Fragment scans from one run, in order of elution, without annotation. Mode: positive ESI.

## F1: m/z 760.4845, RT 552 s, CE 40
top [> 50 %]: 184.073
high [15–50 %]: 86.097, 125.000
low [≤ 4 %]: 60.081

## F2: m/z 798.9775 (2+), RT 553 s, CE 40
top [> 50 %]: 184.074, 519.293, 521.308, 539.314, 539.815, 798.981
high [15–50 %]: 125.000, 300.948, 319.195, 473.198, 502.329, 974.522, 1493.864, 1494.842

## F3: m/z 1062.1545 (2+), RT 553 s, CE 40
top [> 50 %]: 483.248, 542.321
high [15–50 %]: 146.982, 543.324
mid [4–15 %]: 337.273, 484.252
low [≤ 4 %]: 300.949

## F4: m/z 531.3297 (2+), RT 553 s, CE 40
top [> 50 %]: 104.107
high [15–50 %]: 86.097, 195.003, 502.331, 531.322
mid [4–15 %]: 81.071, 125.000, 184.073, 195.058, 204.063, 337.273, 486.283, 522.321, 542.309

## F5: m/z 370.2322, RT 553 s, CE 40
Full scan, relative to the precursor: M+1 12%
top [> 50 %]: 90.977, 302.245
high [15–50 %]: 73.047, 91.058, 285.009, 355.070
mid [4–15 %]: 215.044, 268.978, 300.966, 303.248
low [≤ 4 %]: 299.061

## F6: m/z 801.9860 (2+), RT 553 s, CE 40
top [> 50 %]: 300.962, 483.248, 502.329, 542.322
high [15–50 %]: 124.999, 146.982, 163.015, 184.073, 319.193, 503.331, 543.318, 661.919, 710.005, 1100.755

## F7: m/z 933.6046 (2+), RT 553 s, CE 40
top [> 50 %]: 213.846, 542.319
high [15–50 %]: 146.981, 300.966, 483.244, 543.325, 804.550, 805.548, 806.564, 866.520
mid [4–15 %]: 213.821, 502.327, 745.480, 1324.870

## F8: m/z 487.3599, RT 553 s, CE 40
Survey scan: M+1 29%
top [> 50 %]: 487.360
mid [4–15 %]: 136.931, 154.942, 455.186, 473.197
low [≤ 4 %]: 172.952, 192.958, 210.968, 228.978, 300.973, 305.158, 319.193, 337.204, 474.198

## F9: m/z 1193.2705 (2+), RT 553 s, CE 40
top [> 50 %]: 483.247, 542.321
high [15–50 %]: 300.938, 300.983, 502.326, 543.323, 804.551, 805.551, 894.399, 997.502, 998.501, 1061.649, 1323.874
mid [4–15 %]: 1324.880

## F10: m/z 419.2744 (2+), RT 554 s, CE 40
top [> 50 %]: 279.647
high [15–50 %]: 148.532, 157.537, 184.073, 280.149
mid [4–15 %]: 86.097, 104.107, 112.991, 129.524, 138.530, 240.099, 319.194, 337.204
low [≤ 4 %]: 270.642

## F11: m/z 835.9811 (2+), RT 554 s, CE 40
top [> 50 %]: 146.982, 300.964, 483.249, 542.325
high [15–50 %]: 543.326, 652.536, 709.332, 709.462, 776.528, 777.530, 804.540, 866.516
mid [4–15 %]: 783.092, 929.998

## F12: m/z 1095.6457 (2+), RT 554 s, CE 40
top [> 50 %]: 300.958, 483.247, 542.320
high [15–50 %]: 543.326, 710.740, 710.885, 1061.661, 1062.658
mid [4–15 %]: 817.639, 957.358

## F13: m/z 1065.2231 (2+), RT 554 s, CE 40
top [> 50 %]: 300.958, 542.323, 543.325, 544.328
high [15–50 %]: 146.981, 483.249, 484.251, 485.253, 486.257, 545.330, 715.263, 804.551
mid [4–15 %]: 805.554, 806.564

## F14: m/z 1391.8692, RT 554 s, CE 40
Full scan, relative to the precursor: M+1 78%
top [> 50 %]: 804.551
high [15–50 %]: 104.107, 146.982, 483.248, 542.321, 1323.885
mid [4–15 %]: 300.972, 621.483, 745.478, 805.554, 1242.772, 1324.876
low [≤ 4 %]: 109.101, 543.323

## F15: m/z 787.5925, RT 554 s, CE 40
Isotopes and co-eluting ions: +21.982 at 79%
top [> 50 %]: 184.073
high [15–50 %]: 86.097, 125.000, 185.077, 186.078
mid [4–15 %]: 60.082, 87.100, 127.004, 787.598
low [≤ 4 %]: 98.985, 126.003, 187.082, 300.962

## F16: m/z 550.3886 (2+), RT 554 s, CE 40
top [> 50 %]: 104.107
high [15–50 %]: 319.194, 337.205, 893.400
mid [4–15 %]: 86.097, 203.008, 262.082, 502.329, 601.161, 894.404
low [≤ 4 %]: 105.111, 180.957, 558.286, 996.496

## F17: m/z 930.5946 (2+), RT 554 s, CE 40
top [> 50 %]: 213.343, 213.368, 930.589
high [15–50 %]: 184.073, 300.949, 319.193, 502.329, 539.312, 670.426, 670.926, 671.431, 1756.085, 1757.073, 1758.097

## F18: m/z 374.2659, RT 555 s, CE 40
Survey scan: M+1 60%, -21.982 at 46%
top [> 50 %]: 374.263
low [≤ 4 %]: 69.070, 73.047, 91.057, 112.036, 123.044, 251.114, 288.005, 300.940, 300.983, 358.066, 360.026

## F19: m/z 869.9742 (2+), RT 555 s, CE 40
top [> 50 %]: 146.982, 180.957, 300.946, 542.324, 710.568, 823.531
high [15–50 %]: 125.000, 163.016, 198.968, 269.268, 483.248, 503.336, 504.344, 505.348

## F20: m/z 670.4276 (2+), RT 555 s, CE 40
top [> 50 %]: 104.107, 670.427
high [15–50 %]: 319.194, 502.329, 530.307
mid [4–15 %]: 125.000, 162.947, 163.015, 180.957, 184.073, 337.205, 503.333, 838.526, 1236.746

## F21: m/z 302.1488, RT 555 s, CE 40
top [> 50 %]: 216.057

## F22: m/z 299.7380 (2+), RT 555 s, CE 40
top [> 50 %]: 159.609, 168.614, 299.739
high [15–50 %]: 160.111, 169.116
mid [4–15 %]: 55.055, 56.966, 175.622, 177.619, 213.498
low [≤ 4 %]: 69.071, 176.124, 180.122, 240.127

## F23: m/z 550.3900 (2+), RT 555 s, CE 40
top [> 50 %]: 104.107
high [15–50 %]: 86.097, 319.194, 337.205, 502.330, 893.402
mid [4–15 %]: 180.957, 203.008, 262.082, 601.161, 894.404
low [≤ 4 %]: 105.111, 503.333, 996.499

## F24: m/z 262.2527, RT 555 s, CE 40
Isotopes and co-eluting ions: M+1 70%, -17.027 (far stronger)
top [> 50 %]: 67.055, 81.070, 95.086, 109.101
high [15–50 %]: 79.055, 93.070, 121.101, 123.117, 245.226
mid [4–15 %]: 69.071, 107.086, 133.101, 135.117, 137.132

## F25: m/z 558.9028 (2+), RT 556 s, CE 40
top [> 50 %]: 104.107, 263.237, 279.647, 280.263
high [15–50 %]: 81.070, 83.086, 86.097, 95.086, 109.101, 157.538, 245.227, 300.981, 319.194, 499.223

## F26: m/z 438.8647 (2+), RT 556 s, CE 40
top [> 50 %]: 168.614, 299.237
high [15–50 %]: 159.609, 299.739
mid [4–15 %]: 160.111, 169.116, 175.622
low [≤ 4 %]: 177.619, 300.240

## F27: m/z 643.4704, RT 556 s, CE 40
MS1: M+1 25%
top [> 50 %]: 336.221, 364.216
high [15–50 %]: 318.210
mid [4–15 %]: 84.960, 216.825, 216.848, 300.971, 316.195, 334.205, 337.223, 365.219, 461.204, 463.209
low [≤ 4 %]: 286.990

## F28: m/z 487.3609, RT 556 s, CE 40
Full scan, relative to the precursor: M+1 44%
top [> 50 %]: 487.360
mid [4–15 %]: 473.198
low [≤ 4 %]: 90.977, 136.931, 154.942, 172.952, 210.968, 213.818, 213.853, 216.008, 228.978, 305.157, 319.194, 455.187

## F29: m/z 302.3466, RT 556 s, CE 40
top [> 50 %]: 215.987, 216.027

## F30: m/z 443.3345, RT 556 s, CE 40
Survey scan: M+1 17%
top [> 50 %]: 443.334
low [≤ 4 %]: 67.055, 81.070, 93.070, 95.086, 97.065, 109.065, 109.101, 125.000, 163.016, 261.131, 300.972, 319.195, 425.342

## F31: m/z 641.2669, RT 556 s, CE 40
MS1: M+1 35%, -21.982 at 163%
top [> 50 %]: 286.990, 461.204
high [15–50 %]: 641.267
mid [4–15 %]: 124.938, 300.971, 462.207

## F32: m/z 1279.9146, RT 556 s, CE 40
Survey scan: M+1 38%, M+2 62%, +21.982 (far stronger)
top [> 50 %]: 184.073
high [15–50 %]: 104.107, 125.000, 520.339, 760.588
mid [4–15 %]: 98.985, 483.248, 542.322, 1279.904
low [≤ 4 %]: 146.982

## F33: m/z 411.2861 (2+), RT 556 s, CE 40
top [> 50 %]: 319.194, 337.204, 502.328
high [15–50 %]: 86.097, 125.000, 149.549, 163.015, 320.199, 503.332
mid [4–15 %]: 104.107, 271.658, 338.208, 339.220, 504.341

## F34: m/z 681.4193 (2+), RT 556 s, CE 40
top [> 50 %]: 629.868, 630.372
high [15–50 %]: 104.107, 203.008, 262.082, 319.194, 337.205, 502.329, 630.873, 1236.747, 1237.748
mid [4–15 %]: 473.197, 757.408, 1100.753

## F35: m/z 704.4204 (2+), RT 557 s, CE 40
top [> 50 %]: 542.338
high [15–50 %]: 541.334
mid [4–15 %]: 184.074, 300.964, 543.339, 629.870
low [≤ 4 %]: 216.016, 347.093, 630.370

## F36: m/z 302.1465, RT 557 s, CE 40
top [> 50 %]: 215.737

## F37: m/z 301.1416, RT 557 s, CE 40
top [> 50 %]: 301.141
low [≤ 4 %]: 55.055, 60.958, 115.157, 160.112, 169.115, 170.115, 171.112, 245.078

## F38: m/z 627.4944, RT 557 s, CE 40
top [> 50 %]: 320.243, 348.238
high [15–50 %]: 203.008, 262.082, 318.228, 338.254, 366.249, 524.178
mid [4–15 %]: 86.097, 263.086, 300.217, 302.233, 349.241, 523.177

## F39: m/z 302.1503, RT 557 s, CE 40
top [> 50 %]: 216.008

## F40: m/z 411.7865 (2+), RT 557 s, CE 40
top [> 50 %]: 86.097, 319.194, 320.199, 337.205, 502.329, 503.332
high [15–50 %]: 83.086, 125.000, 149.549, 163.015, 271.659, 338.209, 339.220, 504.342

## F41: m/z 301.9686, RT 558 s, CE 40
top [> 50 %]: 216.022
high [15–50 %]: 215.987

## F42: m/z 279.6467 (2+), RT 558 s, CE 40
top [> 50 %]: 69.071, 81.070, 95.086, 109.101, 245.227, 263.237
high [15–50 %]: 55.055, 67.055, 83.086, 93.070, 97.102, 107.086, 123.117, 133.101

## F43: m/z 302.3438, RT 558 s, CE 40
top [> 50 %]: 302.245
low [≤ 4 %]: 300.971, 302.162

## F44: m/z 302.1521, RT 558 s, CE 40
top [> 50 %]: 213.847
high [15–50 %]: 213.821

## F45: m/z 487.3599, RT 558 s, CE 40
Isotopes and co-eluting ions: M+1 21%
top [> 50 %]: 487.360
mid [4–15 %]: 473.198
low [≤ 4 %]: 90.977, 136.931, 154.942, 172.953, 210.968, 228.979, 288.923, 305.157, 319.194, 337.206, 350.894, 455.188

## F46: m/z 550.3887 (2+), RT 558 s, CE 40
top [> 50 %]: 104.107, 319.194, 337.205, 502.329
high [15–50 %]: 86.097, 503.333
mid [4–15 %]: 125.000, 163.016, 203.008, 320.199, 338.209, 351.220, 410.762, 893.402

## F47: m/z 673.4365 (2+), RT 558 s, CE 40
top [> 50 %]: 104.107, 542.320
high [15–50 %]: 146.982, 203.008, 217.066, 217.092, 262.081, 300.963, 483.248, 502.325, 621.483, 673.430, 745.475, 804.553

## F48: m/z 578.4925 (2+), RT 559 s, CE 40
top [> 50 %]: 168.614, 299.237
high [15–50 %]: 159.609, 299.739, 438.865
mid [4–15 %]: 160.111, 169.116, 175.622, 439.367
low [≤ 4 %]: 177.619

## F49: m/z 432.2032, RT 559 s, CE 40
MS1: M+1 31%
top [> 50 %]: 302.245
mid [4–15 %]: 303.249, 313.274
low [≤ 4 %]: 57.071, 90.977, 120.966

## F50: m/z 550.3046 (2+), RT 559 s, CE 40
top [> 50 %]: 319.194, 337.205, 502.329
high [15–50 %]: 86.097, 104.107
mid [4–15 %]: 125.000, 163.015, 320.199, 338.209, 351.220, 410.762, 411.275, 503.332, 893.403

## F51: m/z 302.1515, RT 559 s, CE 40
top [> 50 %]: 302.245
low [≤ 4 %]: 300.963, 302.166, 302.328

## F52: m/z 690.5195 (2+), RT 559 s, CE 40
top [> 50 %]: 319.194, 337.205, 502.329
high [15–50 %]: 163.015, 300.957, 320.198, 410.762, 503.331
mid [4–15 %]: 125.000, 338.208, 339.221, 411.262, 411.768, 504.342

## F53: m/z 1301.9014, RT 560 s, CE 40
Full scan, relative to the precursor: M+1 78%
top [> 50 %]: 184.073
high [15–50 %]: 104.107, 125.000, 520.339, 782.568
mid [4–15 %]: 98.985, 1301.902

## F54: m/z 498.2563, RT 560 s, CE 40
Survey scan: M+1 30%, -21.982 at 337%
top [> 50 %]: 437.204, 498.257
high [15–50 %]: 124.938, 167.980
mid [4–15 %]: 62.982, 90.977, 184.074, 185.077, 185.991, 186.078, 226.951, 438.207
low [≤ 4 %]: 142.948, 213.764

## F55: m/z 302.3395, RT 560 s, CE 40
top [> 50 %]: 302.245
low [≤ 4 %]: 300.964, 302.327

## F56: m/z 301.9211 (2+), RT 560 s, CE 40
top [> 50 %]: 213.919
high [15–50 %]: 213.897, 213.943, 216.006

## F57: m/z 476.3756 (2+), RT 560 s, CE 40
top [> 50 %]: 433.232
high [15–50 %]: 120.966, 313.274, 336.747, 415.222
mid [4–15 %]: 71.086, 131.002, 149.012, 195.003, 337.248, 353.266, 434.236
low [≤ 4 %]: 95.086, 145.997

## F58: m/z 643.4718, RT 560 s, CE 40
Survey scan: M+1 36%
top [> 50 %]: 336.221, 364.216
high [15–50 %]: 318.210
mid [4–15 %]: 84.960, 215.817, 316.195, 334.205, 337.226, 365.220
low [≤ 4 %]: 238.112

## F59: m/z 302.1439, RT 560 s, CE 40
top [> 50 %]: 215.729

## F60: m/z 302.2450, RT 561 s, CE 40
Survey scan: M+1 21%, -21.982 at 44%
top [> 50 %]: 302.245
low [≤ 4 %]: 300.961, 302.162

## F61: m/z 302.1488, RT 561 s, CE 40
top [> 50 %]: 302.245
low [≤ 4 %]: 302.181, 302.327

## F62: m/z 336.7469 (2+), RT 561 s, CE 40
top [> 50 %]: 67.055, 69.071, 81.070, 95.086
high [15–50 %]: 55.055, 57.034, 79.055, 83.086, 93.070, 109.102, 131.002, 149.012, 197.120, 336.747

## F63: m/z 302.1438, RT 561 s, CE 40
top [> 50 %]: 214.261

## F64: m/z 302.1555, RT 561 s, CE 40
top [> 50 %]: 302.245
low [≤ 4 %]: 300.976, 302.163, 302.327

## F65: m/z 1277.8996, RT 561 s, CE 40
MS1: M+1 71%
top [> 50 %]: 184.073
high [15–50 %]: 125.000, 782.569
mid [4–15 %]: 496.339, 1277.903
low [≤ 4 %]: 98.985

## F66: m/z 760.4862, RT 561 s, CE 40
top [> 50 %]: 184.073
high [15–50 %]: 86.097, 125.000
low [≤ 4 %]: 60.081

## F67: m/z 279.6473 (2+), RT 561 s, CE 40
top [> 50 %]: 69.071, 81.070, 95.086, 245.226, 263.237
high [15–50 %]: 55.055, 67.055, 83.086, 97.102, 109.101, 121.101, 123.117, 133.101, 135.117

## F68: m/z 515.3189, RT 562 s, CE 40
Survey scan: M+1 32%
top [> 50 %]: 515.318
low [≤ 4 %]: 104.107, 185.042, 300.950

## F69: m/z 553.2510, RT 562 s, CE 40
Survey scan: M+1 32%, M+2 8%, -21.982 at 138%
top [> 50 %]: 198.974, 461.204, 553.251
mid [4–15 %]: 124.938, 462.208

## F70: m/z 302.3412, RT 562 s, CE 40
top [> 50 %]: 215.722

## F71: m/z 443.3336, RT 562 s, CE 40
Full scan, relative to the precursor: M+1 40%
top [> 50 %]: 443.334
low [≤ 4 %]: 95.086, 97.065, 109.065, 163.016, 214.031, 214.057, 261.131, 300.954, 303.232

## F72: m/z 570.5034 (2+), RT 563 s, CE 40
top [> 50 %]: 291.248, 300.254, 430.876, 431.377
high [15–50 %]: 160.625, 184.073, 291.749, 320.243, 439.881, 570.508
mid [4–15 %]: 151.620, 169.631, 300.755, 309.259

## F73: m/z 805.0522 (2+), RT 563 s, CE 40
top [> 50 %]: 146.982, 621.486, 745.477
high [15–50 %]: 622.489, 746.482
mid [4–15 %]: 121.101, 300.960, 465.238, 599.503
low [≤ 4 %]: 119.086, 123.117, 133.101

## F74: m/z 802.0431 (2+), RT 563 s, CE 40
top [> 50 %]: 502.330
high [15–50 %]: 125.000, 163.016, 184.073, 319.195, 337.205, 503.333, 521.301, 661.422, 661.916, 662.429, 802.040, 1100.753, 1101.760

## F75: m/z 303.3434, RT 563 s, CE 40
top [> 50 %]: 215.987
high [15–50 %]: 215.960, 216.022, 300.969

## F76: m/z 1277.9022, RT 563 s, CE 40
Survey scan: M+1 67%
top [> 50 %]: 184.073
high [15–50 %]: 125.000, 782.569
mid [4–15 %]: 496.340, 1277.903
low [≤ 4 %]: 98.985

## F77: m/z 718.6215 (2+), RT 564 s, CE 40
top [> 50 %]: 577.513
high [15–50 %]: 159.609, 168.614, 299.237, 299.739
mid [4–15 %]: 109.102, 169.116, 300.946, 319.195, 438.865, 439.367, 575.498, 576.507, 578.517

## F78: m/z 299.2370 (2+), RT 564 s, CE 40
top [> 50 %]: 159.609, 168.614, 299.237
mid [4–15 %]: 55.055, 160.111, 169.116, 175.622
low [≤ 4 %]: 56.966, 69.071, 140.583, 177.619, 180.122, 240.127

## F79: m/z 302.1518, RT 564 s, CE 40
top [> 50 %]: 215.156

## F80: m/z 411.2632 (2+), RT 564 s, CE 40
top [> 50 %]: 319.194, 337.204, 502.328
high [15–50 %]: 83.086, 86.097, 125.000, 163.015, 320.198, 503.332
mid [4–15 %]: 97.065, 338.208, 339.220, 351.220, 504.342

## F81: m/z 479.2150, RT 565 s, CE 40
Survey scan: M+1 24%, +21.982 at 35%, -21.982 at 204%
top [> 50 %]: 124.938, 461.204, 479.214
mid [4–15 %]: 142.948, 462.206
low [≤ 4 %]: 86.097, 198.974

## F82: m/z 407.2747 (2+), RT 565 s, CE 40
top [> 50 %]: 184.073, 240.100, 267.647, 313.205, 407.276
high [15–50 %]: 86.097, 125.000, 129.524, 138.530, 148.532, 157.538, 295.194, 331.216, 574.450

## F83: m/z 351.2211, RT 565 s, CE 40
top [> 50 %]: 319.191, 337.203
high [15–50 %]: 56.966
mid [4–15 %]: 84.960, 90.977, 109.992, 110.976, 317.200, 320.197, 323.245, 324.221, 335.209, 336.221, 338.208

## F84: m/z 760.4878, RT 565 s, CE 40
top [> 50 %]: 184.073
high [15–50 %]: 86.097, 125.000
low [≤ 4 %]: 60.082, 124.938, 167.980

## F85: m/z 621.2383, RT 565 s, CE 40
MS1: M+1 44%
top [> 50 %]: 198.974, 461.204, 553.251
mid [4–15 %]: 69.051, 124.937, 164.930, 215.965, 215.985, 216.005, 300.955, 341.176, 462.206, 554.254
low [≤ 4 %]: 69.055

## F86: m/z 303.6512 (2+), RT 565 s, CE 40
top [> 50 %]: 300.948, 300.988
high [15–50 %]: 58.039, 62.451

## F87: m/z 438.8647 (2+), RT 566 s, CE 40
top [> 50 %]: 159.609, 168.614, 299.237
high [15–50 %]: 299.739, 319.194
mid [4–15 %]: 160.111, 169.116, 175.622, 337.204, 393.231
low [≤ 4 %]: 177.620

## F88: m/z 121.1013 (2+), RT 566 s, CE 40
top [> 50 %]: 213.336
high [15–50 %]: 88.953, 121.101
mid [4–15 %]: 56.965, 62.450, 70.981, 79.055, 93.070, 141.053
low [≤ 4 %]: 56.057

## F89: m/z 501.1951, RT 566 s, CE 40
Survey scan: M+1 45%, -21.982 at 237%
top [> 50 %]: 164.930, 501.197
high [15–50 %]: 62.982, 198.974, 220.956, 461.204
mid [4–15 %]: 90.977, 124.938, 148.935, 238.966
low [≤ 4 %]: 86.097, 220.934, 303.249, 325.212

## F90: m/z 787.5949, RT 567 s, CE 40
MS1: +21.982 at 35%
top [> 50 %]: 184.073
high [15–50 %]: 86.097, 125.000, 185.077, 186.078
mid [4–15 %]: 60.082, 87.100, 787.596
low [≤ 4 %]: 127.004, 187.082

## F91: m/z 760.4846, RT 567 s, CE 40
top [> 50 %]: 184.073
high [15–50 %]: 86.097, 125.000
low [≤ 4 %]: 60.081, 124.938, 167.980

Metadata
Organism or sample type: Triticum aestivum
Instrument: Thermo Q Exactive HF-X Orbitrap
This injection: extract: 80% methanol; material: grain; method: positive polarity, C18; strain: Zhoumai 22; cultivar: ZM22; sample source: wheat grains
Data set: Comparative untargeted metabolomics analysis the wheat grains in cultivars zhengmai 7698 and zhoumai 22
